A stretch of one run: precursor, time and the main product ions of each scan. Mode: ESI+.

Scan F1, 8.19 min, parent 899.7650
| m/z | rel. int. |
|---|---|
| 114.0014 | 74 |
| 252.2681 | 168 |
| 264.2683 | 999 |
| 265.2721 | 192 |
| 282.2792 | 128 |
| 452.3351 | 68 |
| 461.2892 | 73 |
| 469.9043 | 78 |
| 732.9910 | 92 |
| 882.2743 | 76 |

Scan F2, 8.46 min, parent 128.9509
| m/z | rel. int. |
|---|---|
| 77.9993 | 139 |
| 86.0069 | 63 |
| 87.0045 | 999 |
| 96.0098 | 69 |
| 111.9686 | 56 |
| 112.9671 | 30 |
| 113.9639 | 812 |

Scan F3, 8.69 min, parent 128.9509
| m/z | rel. int. |
|---|---|
| 77.9994 | 98 |
| 86.0070 | 59 |
| 87.0046 | 999 |
| 96.0098 | 116 |
| 97.0081 | 37 |
| 111.9687 | 56 |
| 113.9640 | 746 |

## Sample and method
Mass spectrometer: Q Exactive
Study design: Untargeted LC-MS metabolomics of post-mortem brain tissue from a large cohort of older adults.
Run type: blank
Study: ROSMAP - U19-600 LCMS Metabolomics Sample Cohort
